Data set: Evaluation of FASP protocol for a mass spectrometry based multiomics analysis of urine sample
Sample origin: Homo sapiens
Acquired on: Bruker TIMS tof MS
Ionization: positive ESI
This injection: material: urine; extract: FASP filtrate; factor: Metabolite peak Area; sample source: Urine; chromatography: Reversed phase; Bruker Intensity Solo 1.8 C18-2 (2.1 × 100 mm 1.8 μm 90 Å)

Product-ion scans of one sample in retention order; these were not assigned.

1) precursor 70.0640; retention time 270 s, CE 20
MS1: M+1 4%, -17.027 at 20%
66.3967	14
65.7095	14
57.7248	14
53.0390	75
51.0224	67
46.6325	14
42.0457	100

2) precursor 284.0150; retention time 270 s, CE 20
249.1304	30
204.0631	30
203.0852	41
187.0333	56
182.9842	30
166.0526	59
153.0561	38
152.0531	92
135.0285	75
130.0836	31
73.0269	64
69.0684	77
59.0481	35
57.0687	29
55.0158	43
45.0330	100
43.0404	30
42.0336	44

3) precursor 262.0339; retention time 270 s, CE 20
217.0331	6
216.0296	50
165.0521	5
147.0416	8
137.0779	14
136.0733	100
123.0426	6
119.0473	20
101.0586	5
91.0534	14
85.0266	29
61.0828	5
60.0795	7
59.0482	16
57.0326	6
55.0528	7
53.0382	9
43.0174	16

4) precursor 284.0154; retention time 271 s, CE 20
266.1489	29
266.0971	34
237.1295	30
204.0615	36
196.6129	25
178.6036	28
152.0570	87
137.9951	24
120.0110	24
116.0691	32
110.0706	58
70.0669	37
60.0429	24
55.0538	50
55.0165	38
45.0331	100
43.0528	32
41.0371	31

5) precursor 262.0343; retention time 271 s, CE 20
217.0326	8
216.0285	83
202.9981	8
165.0518	9
147.0413	5
137.0783	5
136.0736	100
123.0417	5
120.0496	5
119.0470	14
107.0465	6
91.0519	19
85.0273	41
65.0375	10
60.0803	13
59.0482	25
57.0318	7
55.0528	6

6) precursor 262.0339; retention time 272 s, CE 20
216.0298	63
202.9982	4
199.0048	7
165.0549	8
137.0764	14
136.0740	100
123.0420	5
119.0471	10
107.0485	7
91.0532	22
85.0274	32
72.0804	5
65.0382	13
60.0801	24
59.0480	18
57.0324	6
53.0378	5
43.0174	11

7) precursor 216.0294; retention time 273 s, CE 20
175.0398	29
144.0801	37
142.0639	29
136.0745	47
121.0642	23
119.0474	98
108.5312	41
107.0720	24
92.0568	49
91.0540	57
81.0325	37
72.0803	29
65.0384	73
56.0476	31
55.0169	43
53.0386	100
44.0128	42
41.0391	31

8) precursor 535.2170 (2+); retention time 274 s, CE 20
745.3226	44
523.5598	54
475.2025	31
456.1926	34
450.7142	34
403.6141	33
394.1746	53
379.1493	44
373.6656	50
373.1716	59
281.1550	31
210.1065	31
203.0693	46
202.0810	44
171.0740	100
136.0577	39
114.0521	47
99.0451	33

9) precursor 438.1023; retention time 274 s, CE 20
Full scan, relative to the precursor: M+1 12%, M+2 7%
263.1371	8
250.0462	8
243.0420	8
217.1216	9
205.0519	11
199.0817	9
173.0349	10
170.0090	10
169.0520	10
168.0108	10
162.0884	9
157.0049	11
148.1106	11
137.0567	9
136.0578	8
114.0647	100
45.0439	10
44.0475	12

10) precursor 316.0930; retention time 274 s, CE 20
218.1230	39
214.0269	38
213.0685	100
203.0446	61
157.1050	43
112.0864	36
98.0590	42
71.0677	38
70.0627	53
61.0100	30
59.0577	37
58.9937	31
57.0332	60
55.0167	47
46.9744	31
46.0374	34
44.0555	35
43.0195	44

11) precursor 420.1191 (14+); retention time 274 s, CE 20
422.1805	43
287.0860	42
263.0860	83
260.9472	55
246.0776	58
216.0271	66
203.0768	42
181.0549	46
160.0937	58
158.0391	100
155.0790	52
132.0093	42
130.0464	59
125.0562	49
116.0685	51
86.1005	67
56.9641	46
43.0173	80

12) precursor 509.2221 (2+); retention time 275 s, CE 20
759.3242	44
744.3089	41
509.2173	100
475.1968	70
474.2004	47
473.7033	51
467.2192	49
417.1872	53
365.0390	51
339.1148	41
326.1387	41
300.0170	91
235.6241	66
230.0912	65
229.1177	35
200.0903	41
149.1033	52
137.0599	46

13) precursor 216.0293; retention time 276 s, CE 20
200.1272	89
174.0912	45
143.0686	59
136.0850	33
136.0747	99
112.0739	51
107.0693	57
93.0413	51
92.0491	70
84.0795	100
70.0654	45
58.0632	75
57.0316	54
55.0528	60
51.0232	51
43.0187	75
42.5390	18
40.5831	12

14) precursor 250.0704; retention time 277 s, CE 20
232.0814	15
205.0398	14
203.0466	18
188.0905	15
188.0670	12
162.0188	12
149.0669	13
143.0338	13
139.0377	14
138.0649	13
119.0577	14
106.0615	14
78.9980	17
61.0092	28
58.9942	100
54.0394	12
53.0366	16
42.0334	17

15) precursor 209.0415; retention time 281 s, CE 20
191.1135	100
173.0581	84
135.0546	60
130.0657	64
107.8412	16
80.0521	53
72.8379	16
70.5344	16
62.5430	16
61.0186	47
56.1782	16
55.8300	16
53.0368	69
52.5457	16
52.4626	16

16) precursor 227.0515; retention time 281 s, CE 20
191.0728	42
180.0854	36
142.0847	58
139.0413	41
128.0602	38
84.0800	74
82.0700	45
70.0257	53
62.0590	41
58.0671	53
56.0466	51
55.0530	71
45.0321	51
44.0490	99
43.0575	65
43.0171	100
42.0385	43
41.0376	45

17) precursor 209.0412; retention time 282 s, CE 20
193.1311	59
192.1186	55
175.0835	44
164.1024	85
135.0543	44
133.0996	61
123.0890	65
117.0542	76
93.0564	89
92.0491	49
79.8241	70
77.0029	34
69.0679	54
57.0697	45
51.0222	96
44.0493	100
42.0338	61
41.0392	83

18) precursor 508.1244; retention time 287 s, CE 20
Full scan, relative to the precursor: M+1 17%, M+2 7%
327.0869	5
326.0820	34
184.0506	6
183.0486	100
166.0216	4
150.0525	26
140.0443	8

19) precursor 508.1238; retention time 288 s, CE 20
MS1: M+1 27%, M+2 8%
327.0868	5
326.0821	39
184.0526	7
183.0488	100
150.0531	33
140.0437	7

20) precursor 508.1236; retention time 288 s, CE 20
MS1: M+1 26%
327.0848	4
326.0825	33
184.0512	6
183.0489	100
150.0529	29
140.0438	8

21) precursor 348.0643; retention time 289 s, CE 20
270.0526	35
233.1119	29
216.1201	30
203.0628	37
183.0486	87
174.1450	46
172.0754	33
140.0423	100
138.0451	38
112.0466	36
87.0436	44
74.0215	29
72.0802	68
55.0551	36
45.0323	89
43.0165	29
42.0334	42
41.0389	44

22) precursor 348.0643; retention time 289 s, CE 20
233.1079	38
231.0587	39
199.0195	49
183.0491	96
172.0739	38
172.0349	66
158.0443	100
148.0361	40
142.0478	36
140.0446	45
136.0626	36
75.0284	42
74.0594	36
72.0797	99
70.0272	55
68.0511	36
60.0801	48
59.0735	44

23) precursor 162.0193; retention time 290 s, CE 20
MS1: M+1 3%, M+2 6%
122.8918	10
121.0289	46
105.0509	47
102.9831	50
91.0507	100
45.9332	10
45.0090	10
43.0175	99

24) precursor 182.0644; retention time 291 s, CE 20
182.0652	80
167.0412	66
165.1038	11
164.0549	12
148.0370	11
140.0434	22
71.0224	22
69.0075	14
53.0115	13
45.0451	10
44.0491	14
44.0132	11
43.0465	11
43.0360	14
43.0280	58
43.0171	58
42.0333	100
42.0205	44

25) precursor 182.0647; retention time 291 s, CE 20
182.0645	67
167.0415	100
165.0409	12
135.0544	12
128.0695	8
112.0460	12
87.0436	9
81.0522	8
71.0227	8
68.0476	11
67.0299	9
55.0263	11
53.0391	7
43.0425	8
43.0289	10
43.0171	17
42.0438	9
42.0336	50

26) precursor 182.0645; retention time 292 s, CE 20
182.0645	70
167.0411	100
165.0367	16
140.0426	32
137.0430	12
136.0724	9
125.0183	11
124.0339	11
123.9973	11
123.0889	10
122.0218	8
81.0591	9
71.0486	8
69.0075	10
55.0165	13
43.0293	20
42.0340	54
42.0213	11

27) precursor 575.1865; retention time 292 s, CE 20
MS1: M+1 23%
274.0901	6
153.0565	6
152.0547	100
135.0269	5
121.0244	4
110.0322	5

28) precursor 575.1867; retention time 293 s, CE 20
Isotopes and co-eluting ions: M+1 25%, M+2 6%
153.0584	4
152.0546	100

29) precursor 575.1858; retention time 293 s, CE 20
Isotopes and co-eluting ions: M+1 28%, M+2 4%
276.0994	4
167.0488	5
156.0314	4
153.0564	9
152.0539	100

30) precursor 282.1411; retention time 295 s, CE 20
282.1438	27
265.1168	29
219.1460	39
156.0629	27
150.0891	41
133.0745	28
120.0784	26
120.0100	30
116.0671	26
112.0398	29
110.0937	25
100.0733	100
74.0217	27
69.0366	27
67.0515	32
55.0530	29
45.0363	37
43.0159	31

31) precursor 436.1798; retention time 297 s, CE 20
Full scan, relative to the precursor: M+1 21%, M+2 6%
419.1522	55
323.0999	51
306.0747	78
288.0587	95
270.0479	49
269.0882	51
260.0634	45
255.0956	48
201.0322	58
197.0697	44
174.0201	72
167.0555	100
166.0771	48
146.0265	43
97.0387	49
80.0490	47
69.0701	52
44.0482	50

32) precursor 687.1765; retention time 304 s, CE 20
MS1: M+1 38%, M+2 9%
356.0854	11
355.0826	47
190.0382	5
189.0354	100

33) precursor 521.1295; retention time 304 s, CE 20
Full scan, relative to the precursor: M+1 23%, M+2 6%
331.0929	51
270.1206	45
255.0843	56
247.1244	44
226.1080	55
203.0792	44
195.0320	62
189.0353	52
180.1188	77
178.9969	71
167.0513	43
159.0197	51
141.1028	56
138.0541	54
126.0654	65
120.0630	60
113.0699	100
110.0710	74

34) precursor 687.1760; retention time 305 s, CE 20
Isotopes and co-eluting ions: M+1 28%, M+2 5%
356.0884	8
355.0825	64
190.0393	5
189.0356	100

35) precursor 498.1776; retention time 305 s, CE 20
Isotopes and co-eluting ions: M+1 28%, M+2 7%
403.1535	63
388.1436	60
316.1794	62
302.0892	70
298.1172	65
297.0464	75
294.0529	60
288.1361	62
182.0650	60
181.1053	58
167.0539	98
151.0579	65
150.0791	100
136.0941	57
135.0616	85
123.0292	100
122.0257	85
99.0058	77

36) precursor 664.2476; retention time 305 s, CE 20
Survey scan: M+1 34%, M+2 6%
368.1484	9
367.1467	16
298.1108	57
230.0804	4
167.0734	7
166.0698	100
149.0425	5

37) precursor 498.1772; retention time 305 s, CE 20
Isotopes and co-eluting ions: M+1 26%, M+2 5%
380.0926	65
342.1490	66
325.0958	62
318.2088	65
286.0757	69
270.1077	70
212.0911	77
203.1235	75
196.0540	55
187.0504	66
183.0487	72
166.0697	79
162.0986	66
158.0857	76
151.0617	73
130.0464	56
120.0094	55
71.0846	100

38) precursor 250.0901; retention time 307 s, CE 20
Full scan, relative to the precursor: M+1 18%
250.0923	6
137.0639	10
136.0598	100
119.0327	16
67.0165	10
57.0328	7

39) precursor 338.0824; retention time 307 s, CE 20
338.0845	14
173.1268	11
167.0535	5
163.0572	6
162.0525	100
150.0524	26
144.0420	64
116.0481	5
114.0899	9
72.0792	6
56.0486	4
42.0337	6

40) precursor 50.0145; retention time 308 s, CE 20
50.0147	100
49.0063	4

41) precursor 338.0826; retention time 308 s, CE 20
338.0813	10
173.1261	4
163.0558	8
162.0527	100
150.0529	12
145.0462	5
144.0425	41
122.0573	5
43.0179	6

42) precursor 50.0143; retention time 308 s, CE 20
50.0145	100
45.8161	3
44.7269	3
43.9876	4

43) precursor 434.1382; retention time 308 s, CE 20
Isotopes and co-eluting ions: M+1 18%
434.1384	73
356.1671	6
269.1082	10
259.1105	11
258.1081	100
244.0889	7
243.0978	5
243.0858	6
242.0795	9
211.1031	12
189.1246	6
189.0834	6
142.9631	5
140.0129	8
139.0863	5
139.0728	13
137.0589	25
108.0430	19

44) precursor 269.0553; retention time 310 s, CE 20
269.0537	5
211.1040	8
180.0092	100
152.0139	14
142.0508	5
126.0888	5
124.0191	9
97.0091	10
80.0483	6
73.0264	6
67.0410	4
65.0383	6
56.0488	15
55.0554	8
55.0166	7
44.9794	4
44.0484	5
42.0362	7

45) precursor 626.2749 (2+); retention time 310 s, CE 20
671.3010	60
628.2806	36
626.2726	100
624.3223	46
617.2723	54
568.7520	39
505.2109	34
493.1929	34
485.2396	34
439.6871	36
439.0780	39
437.1719	38
298.1070	42
283.0345	34
171.0725	51
151.0591	54
143.0809	35
129.0983	40

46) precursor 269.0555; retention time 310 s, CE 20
207.0555	9
181.0122	13
180.0093	100
152.0144	20
148.0383	4
136.0366	5
125.0231	6
124.0210	4
97.0094	9
57.0329	4
56.0484	8
53.0380	4
45.0332	9
44.0487	6
42.0332	6
41.0383	5

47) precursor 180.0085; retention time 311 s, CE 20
136.0718	33
135.0910	62
133.0732	56
97.0105	27
95.0591	38
80.1387	33
70.0641	50
65.0385	42
58.0788	11
57.9675	11
55.0540	64
53.0471	13
53.0374	100
46.0365	70
45.0330	83
44.2290	11
42.0326	81
41.0270	50

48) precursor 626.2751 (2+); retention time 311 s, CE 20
700.3015	14
626.2747	100
568.7498	31
553.2533	15
483.7069	12
460.1497	12
439.2029	11
402.0842	13
400.1713	16
381.1689	12
286.1354	13
278.1474	11
268.1287	15
237.1034	11
180.0094	11
171.0735	23
151.0602	16
118.0835	13

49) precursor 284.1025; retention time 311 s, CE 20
152.0630	12
151.0594	100
137.0444	5
110.0331	20
100.0745	6
55.0280	4
53.0375	4
45.0332	4
43.0176	6
42.0332	7

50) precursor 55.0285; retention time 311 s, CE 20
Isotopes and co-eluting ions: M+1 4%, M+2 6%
55.0264	100
44.0132	94
42.7006	17
41.1507	17

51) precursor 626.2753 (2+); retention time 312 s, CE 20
1051.3868	13
671.3076	10
626.2753	100
566.2283	8
430.6480	9
376.6655	8
376.1856	10
339.0923	9
298.1450	9
296.1211	9
269.0591	11
173.0871	8
151.0602	10
148.0357	8
127.0845	14
125.0706	9
86.0593	14
70.0644	27

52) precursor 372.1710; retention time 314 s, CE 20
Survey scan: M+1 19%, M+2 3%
197.1440	10
196.1412	100
178.1309	7
112.0853	21
95.0591	11

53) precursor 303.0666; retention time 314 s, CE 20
225.1090	6
144.1000	5
128.0401	8
127.0371	100
109.0261	5
85.0267	17
71.0122	7
60.0797	9
57.0331	6
55.0160	6
53.0375	6
45.0335	6
43.0177	13

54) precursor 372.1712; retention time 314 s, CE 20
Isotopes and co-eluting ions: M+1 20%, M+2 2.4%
372.1700	5
197.1454	15
196.1417	100
178.1315	8
112.0850	20
95.0588	7

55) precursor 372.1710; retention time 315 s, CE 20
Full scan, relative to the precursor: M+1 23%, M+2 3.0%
197.1451	7
196.1419	100
178.1306	12
112.0850	18
95.0585	7

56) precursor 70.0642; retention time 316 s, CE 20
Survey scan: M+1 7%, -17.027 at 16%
70.0641	100
51.3686	21

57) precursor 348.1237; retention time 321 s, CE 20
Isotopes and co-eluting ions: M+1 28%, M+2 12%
137.0580	100
122.0346	12
56.0488	5

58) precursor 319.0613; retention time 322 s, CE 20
301.1146	8
211.0833	9
144.0351	8
143.0319	100
73.0272	7
69.0702	4
69.0327	6
45.0331	9
43.0171	5
41.0378	10

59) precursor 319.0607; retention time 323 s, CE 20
211.0833	7
144.0348	4
143.0313	100
45.0325	9
43.0167	5
41.0382	8

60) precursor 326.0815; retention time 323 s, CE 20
284.0375	8
182.1269	8
166.0874	11
152.0308	11
151.0555	11
150.0880	13
150.0532	100
122.0583	16
121.0256	15
120.9929	9
95.0459	17
68.0122	10
61.0372	9
58.0354	9
53.0379	9
46.0643	9
45.0330	22
44.0502	9

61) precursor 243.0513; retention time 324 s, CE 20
207.1140	16
180.0614	34
179.0703	21
179.0538	100
169.1318	17
163.0563	16
163.0385	17
160.0565	20
127.0520	16
81.0688	19
67.0294	27
54.0314	16
53.0148	15
46.0312	21
44.0493	45
43.0170	32
42.0416	16
42.0331	30

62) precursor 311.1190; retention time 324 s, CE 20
180.0863	100
165.0516	15
137.0796	7
137.0443	7
135.0283	13
110.0337	10
70.0652	4
46.0645	10

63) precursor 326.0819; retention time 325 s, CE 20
248.0883	10
218.0816	9
207.0618	9
184.0430	8
151.0544	16
150.0533	100
145.0501	9
136.0737	13
132.0418	10
122.0586	12
121.0271	14
86.0964	7
85.0275	11
61.0396	12
56.0499	7
55.0172	11
54.0328	7
45.0344	9

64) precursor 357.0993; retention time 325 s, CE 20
312.0728	8
258.1192	8
223.0787	9
211.1031	9
182.0760	18
181.0689	100
180.0973	9
166.0587	14
164.1060	12
155.1171	32
140.0703	9
138.0628	8
136.0742	10
124.0487	13
84.0429	8
60.0793	9
44.0523	8
42.0194	8

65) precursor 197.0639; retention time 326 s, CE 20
197.0657	31
182.0408	6
169.0702	34
152.0465	5
142.0604	10
137.0397	5
96.0522	6
96.0424	9
95.0587	13
68.0485	8
59.0491	10
57.0685	22
57.0438	100
56.0483	6
53.0117	6
45.0329	9
42.0331	27
41.0391	7

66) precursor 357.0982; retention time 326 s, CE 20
267.1577	10
253.1272	8
223.0804	24
200.0691	10
183.1098	33
182.0744	12
181.0693	100
180.0831	9
180.0653	14
164.1043	15
136.0426	8
130.0488	9
124.0492	25
99.0445	7
95.0318	8
45.0323	12
44.0504	8
43.0168	18

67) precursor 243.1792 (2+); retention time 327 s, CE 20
302.1893	18
239.1467	20
123.1150	37
102.0912	22
94.0632	19
86.9661	24
86.0930	31
84.0798	45
84.0434	20
70.0639	47
58.0651	35
56.0479	37
55.0539	20
45.0341	19
44.0490	100
43.0163	23
42.0408	32
42.0333	44

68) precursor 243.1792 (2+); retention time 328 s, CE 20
302.1928	48
186.1108	19
179.0539	17
155.4491	25
129.1104	18
128.1066	26
123.1157	22
102.0898	38
84.0812	30
81.0699	44
70.0645	29
67.0535	25
62.0589	66
57.0691	66
44.0487	100
42.0328	38
41.0382	56
40.0301	22

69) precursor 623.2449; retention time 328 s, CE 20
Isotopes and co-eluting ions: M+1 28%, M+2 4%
313.1310	8
312.1257	44
181.0883	10
180.0851	100

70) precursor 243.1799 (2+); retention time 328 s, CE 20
302.1938	55
172.0919	12
128.1049	12
123.1150	39
121.0791	12
102.0893	70
86.0948	11
84.0794	29
81.0695	43
70.0282	12
69.0334	12
62.0588	52
58.0640	21
46.0644	14
45.0325	16
44.0487	100
42.0334	51
41.0382	55

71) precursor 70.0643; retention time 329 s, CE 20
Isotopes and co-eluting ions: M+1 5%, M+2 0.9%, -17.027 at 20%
70.0664	100
49.8724	20
45.1589	20
45.0945	20
41.0380	87
40.4050	20

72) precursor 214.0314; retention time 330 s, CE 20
185.1015	21
170.0778	28
169.0330	9
157.0090	8
140.0031	15
139.0009	100
127.0856	8
95.0111	12
76.0378	14
70.0642	38
69.0311	9
68.9957	11
59.0132	8
55.0557	12
55.0191	8
53.0055	9
52.9999	9
43.0283	13

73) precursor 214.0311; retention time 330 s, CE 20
185.1028	12
171.0799	4
170.0774	24
168.0271	13
139.0008	100
121.0620	5
95.0120	6
85.0636	4
84.0562	4
70.0646	27
55.0169	8
53.0378	8
51.0217	8
44.0493	6
43.0279	17
42.0346	6

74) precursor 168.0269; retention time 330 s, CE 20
142.0588	19
139.0532	18
123.0961	13
111.0917	11
110.0319	25
103.0536	4
70.0691	12
68.0571	5
67.0280	13
65.0374	18
57.0438	100
56.9632	17
56.0487	18
54.5485	5
53.0366	16
43.0287	19
